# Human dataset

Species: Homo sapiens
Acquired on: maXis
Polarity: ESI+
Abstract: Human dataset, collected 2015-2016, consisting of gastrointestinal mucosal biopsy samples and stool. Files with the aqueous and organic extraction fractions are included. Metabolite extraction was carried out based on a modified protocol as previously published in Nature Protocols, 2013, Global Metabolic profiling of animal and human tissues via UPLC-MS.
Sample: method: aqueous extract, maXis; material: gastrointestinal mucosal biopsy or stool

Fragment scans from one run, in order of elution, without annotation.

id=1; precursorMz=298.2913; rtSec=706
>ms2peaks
91.050 | 8
115.959 | 10
117.954 | 9
123.112 | 10
194.854 | 11
215.877 | 19
256.251 | 9
257.230 | 13
267.067 | 8
298.291 | 100

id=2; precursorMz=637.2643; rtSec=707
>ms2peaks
147.108 | 9
337.002 | 40
393.060 | 44
394.064 | 10
469.089 | 9
525.146 | 45
526.151 | 11
581.205 | 100
582.208 | 34
637.264 | 27

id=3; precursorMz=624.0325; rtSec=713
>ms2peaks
393.970 | 4
455.985 | 4
475.994 | 5
477.988 | 6
540.005 | 14
558.015 | 5
622.029 | 100

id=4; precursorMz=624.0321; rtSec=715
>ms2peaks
393.969 | 4
475.991 | 4
477.988 | 7
540.006 | 13
558.016 | 5
622.029 | 100

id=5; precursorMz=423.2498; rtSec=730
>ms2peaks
153.019 | 52
158.996 | 75
170.994 | 51
173.010 | 79
174.989 | 100
184.985 | 42
185.011 | 69
187.027 | 38
189.006 | 64
341.195 | 40

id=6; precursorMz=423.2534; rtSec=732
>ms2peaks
156.980 | 56
158.996 | 94
170.996 | 84
173.012 | 100
174.990 | 83
185.010 | 53
187.025 | 45
189.008 | 72
199.000 | 51
213.044 | 53

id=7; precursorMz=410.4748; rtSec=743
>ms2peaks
109.106 | 7
148.168 | 7
156.977 | 10
172.996 | 7
179.001 | 8
214.260 | 12
242.286 | 11
310.937 | 7
367.394 | 7
410.476 | 100

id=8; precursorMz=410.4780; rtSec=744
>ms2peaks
107.053 | 9
109.105 | 8
204.110 | 9
214.259 | 13
229.794 | 10
242.290 | 21
243.060 | 8
280.794 | 9
324.332 | 10
410.483 | 100

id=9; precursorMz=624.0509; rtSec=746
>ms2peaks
393.981 | 4
478.002 | 4
540.021 | 14
558.032 | 5
622.048 | 100

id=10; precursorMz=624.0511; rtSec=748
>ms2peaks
393.982 | 3
455.999 | 3
476.008 | 3
478.003 | 5
540.021 | 13
558.032 | 5
622.047 | 100

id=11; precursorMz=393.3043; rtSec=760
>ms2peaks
116.986 | 8
126.971 | 9
156.983 | 12
174.994 | 8
184.986 | 15
203.054 | 7
259.095 | 7
281.175 | 10
281.206 | 7
393.303 | 100

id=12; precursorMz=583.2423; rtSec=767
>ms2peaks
174.999 | 2
221.087 | 2
233.130 | 2
316.940 | 2
351.827 | 2
392.182 | 2
413.980 | 2
441.840 | 2
558.020 | 6
583.243 | 100
